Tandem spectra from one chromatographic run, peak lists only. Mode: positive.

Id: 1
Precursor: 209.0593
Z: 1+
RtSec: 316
ions:
  84.960: 100
  102.970: 16
  117.959: 4
  120.981: 4
  123.023: 12
  125.953: 6
  125.986: 32
  133.007: 5
  135.023: 49
  143.997: 28
  153.034: 16
  161.039: 5
  173.039: 28
  191.050: 6
  209.060: 64

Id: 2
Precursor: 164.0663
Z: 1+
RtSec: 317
ions:
  82.014: 20
  100.024: 100
  105.033: 6
  115.087: 18
  118.035: 35
  121.958: 6
  123.040: 15
  123.955: 5
  141.051: 6
  149.012: 9

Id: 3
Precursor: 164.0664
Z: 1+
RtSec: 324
ions:
  82.014: 21
  100.024: 100
  105.033: 6
  115.087: 15
  118.035: 32
  121.958: 6
  123.040: 14
  123.955: 4
  141.051: 6
  149.012: 7

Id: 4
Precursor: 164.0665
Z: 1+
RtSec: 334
ions:
  82.014: 17
  100.024: 100
  105.033: 6
  115.087: 16
  118.035: 31
  121.958: 6
  123.040: 15
  123.955: 4
  141.051: 6
  149.012: 8

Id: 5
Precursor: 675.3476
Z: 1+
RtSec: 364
ions:
  267.120: 5
  325.161: 9
  378.153: 13
  471.271: 11
  525.316: 4
  631.360: 100

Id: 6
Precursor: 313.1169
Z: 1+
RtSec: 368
ions:
  76.039: 4
  84.960: 15
  199.039: 43
  217.049: 100
  226.253: 9
  235.060: 11
  240.065: 12
  272.258: 31

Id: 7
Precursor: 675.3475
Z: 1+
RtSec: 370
ions:
  130.908: 5
  218.209: 6
  223.093: 7
  267.120: 33
  311.147: 45
  324.137: 5
  340.047: 5
  378.152: 28
  417.224: 7
  446.264: 13
  631.359: 100
  675.351: 7

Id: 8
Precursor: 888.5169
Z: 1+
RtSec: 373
ions:
  107.967: 17
  413.266: 100
  435.248: 55
  498.242: 14

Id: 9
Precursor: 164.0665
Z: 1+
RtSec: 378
ions:
  82.014: 19
  100.024: 100
  105.033: 7
  115.087: 25
  118.035: 39
  121.958: 5
  123.040: 18
  131.002: 4
  141.051: 8
  149.012: 11

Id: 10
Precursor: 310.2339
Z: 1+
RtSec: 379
ions:
  57.070: 6
  67.054: 4
  69.070: 5
  71.085: 6
  81.070: 4
  83.085: 5
  95.086: 7
  113.071: 6
  139.122: 5
  177.958: 4
  244.140: 5
  246.266: 5
  310.235: 100

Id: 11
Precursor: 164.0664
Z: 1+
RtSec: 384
ions:
  82.014: 18
  100.024: 100
  105.034: 5
  115.087: 27
  118.035: 37
  121.958: 5
  123.040: 18
  141.051: 7
  149.012: 12

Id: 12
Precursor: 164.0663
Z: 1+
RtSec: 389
ions:
  82.014: 20
  100.024: 100
  105.034: 7
  115.087: 27
  118.035: 39
  121.958: 4
  123.040: 17
  131.002: 4
  141.051: 8
  149.012: 12

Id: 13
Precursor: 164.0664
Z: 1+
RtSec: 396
ions:
  82.014: 20
  100.024: 100
  105.034: 7
  115.087: 17
  118.035: 32
  123.040: 17
  141.051: 6
  149.012: 7

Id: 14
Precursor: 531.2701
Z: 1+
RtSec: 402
ions:
  373.167: 31
  375.164: 5
  391.176: 13
  411.183: 20
  413.200: 24
  429.193: 100
  431.210: 18
  447.204: 27
  448.208: 12
  449.201: 28
  465.213: 6
  466.215: 11
  467.210: 32

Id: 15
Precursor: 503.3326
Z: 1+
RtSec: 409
ions:
  145.133: 21
  150.146: 4
  162.907: 5
  176.992: 5
  179.068: 12
  207.099: 64
  207.136: 25
  208.106: 6
  226.064: 5
  290.184: 6
  291.194: 38
  308.195: 33
  485.326: 12
  485.410: 5
  489.413: 6
  503.327: 100

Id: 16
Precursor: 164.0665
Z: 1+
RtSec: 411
ions:
  82.014: 22
  100.024: 100
  105.034: 7
  115.087: 17
  118.035: 33
  121.958: 4
  123.040: 18
  141.051: 6
  149.012: 7

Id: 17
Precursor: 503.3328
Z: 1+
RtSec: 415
ions:
  179.068: 100
  180.076: 4
  207.099: 21
  207.136: 22
  208.143: 13
  209.079: 4
  221.151: 11
  245.150: 5
  263.160: 25
  280.164: 44
  308.195: 10
  503.329: 86

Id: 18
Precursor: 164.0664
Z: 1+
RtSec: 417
ions:
  82.014: 21
  100.024: 100
  105.033: 6
  115.087: 16
  118.035: 33
  123.040: 16
  141.051: 8
  149.012: 7

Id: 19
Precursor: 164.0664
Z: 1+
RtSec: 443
ions:
  82.014: 19
  100.024: 100
  105.034: 10
  115.087: 11
  118.035: 30
  123.040: 17
  141.051: 7
  149.012: 5

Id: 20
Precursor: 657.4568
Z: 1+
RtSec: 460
ions:
  174.990: 12
  185.011: 43
  189.006: 62
  195.068: 11
  199.026: 100
  203.021: 59
  213.041: 27
  217.037: 85
  227.058: 20
  229.072: 9
  240.053: 17
  241.073: 11
  269.106: 9
  283.120: 17
  313.131: 33
  335.149: 10
  337.182: 45
  338.185: 48
  339.184: 77
  356.194: 30
  357.197: 11
  373.190: 11

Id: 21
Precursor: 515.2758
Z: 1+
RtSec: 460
ions:
  203.021: 12
  339.161: 4
  341.177: 12
  357.172: 14
  359.190: 18
  369.208: 10
  377.197: 4
  413.198: 43
  415.214: 100
  433.225: 65
  451.235: 27
  456.238: 9
  469.246: 59
  474.252: 11

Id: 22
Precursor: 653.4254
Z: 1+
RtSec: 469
ions:
  185.047: 9
  187.026: 5
  189.006: 7
  199.026: 18
  203.021: 7
  213.042: 7
  213.077: 9
  217.037: 22
  229.073: 15
  231.089: 12
  240.053: 5
  243.088: 5
  257.104: 11
  340.153: 7
  353.169: 5
  354.181: 5
  355.178: 20
  371.188: 11
  372.190: 12
  373.188: 100
  391.199: 5
  396.205: 15

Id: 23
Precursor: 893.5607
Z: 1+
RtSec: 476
ions:
  80.948: 100
  457.328: 14
  458.332: 6
  487.256: 36

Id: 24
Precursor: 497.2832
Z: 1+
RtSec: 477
ions:
  74.959: 6
  83.051: 5
  90.977: 91
  131.862: 5
  163.803: 6
  244.990: 5
  247.730: 7
  357.148: 32
  429.297: 100
  474.942: 5

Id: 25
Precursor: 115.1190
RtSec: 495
ions:
  56.050: 14
  58.065: 100
  87.092: 65

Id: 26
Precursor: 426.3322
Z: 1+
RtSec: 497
ions:
  90.015: 2
  90.977: 2
  131.144: 2
  151.084: 2
  273.027: 3
  385.179: 3
  426.336: 100

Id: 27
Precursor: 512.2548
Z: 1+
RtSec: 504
ions:
  89.060: 16
  133.085: 5
  471.230: 66
  489.241: 100
  512.255: 19

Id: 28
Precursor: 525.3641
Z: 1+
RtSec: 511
ions:
  56.898: 4
  57.964: 5
  87.980: 4
  115.087: 10
  252.876: 10
  371.169: 5
  525.367: 100

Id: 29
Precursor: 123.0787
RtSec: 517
ions:
  81.045: 8
  82.053: 100
  123.079: 29

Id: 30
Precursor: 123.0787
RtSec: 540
ions:
  81.045: 5
  82.053: 100
  123.080: 7

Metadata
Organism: Mandrillus sphinx
Acquired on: Q Exactive
Study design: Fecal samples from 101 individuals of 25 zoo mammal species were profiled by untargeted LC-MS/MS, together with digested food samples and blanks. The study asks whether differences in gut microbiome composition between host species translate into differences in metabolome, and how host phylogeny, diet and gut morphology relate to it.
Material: feces
Extract: 50% methanol
Method: LC-MS/MS, Q Exactive, DDA
Title: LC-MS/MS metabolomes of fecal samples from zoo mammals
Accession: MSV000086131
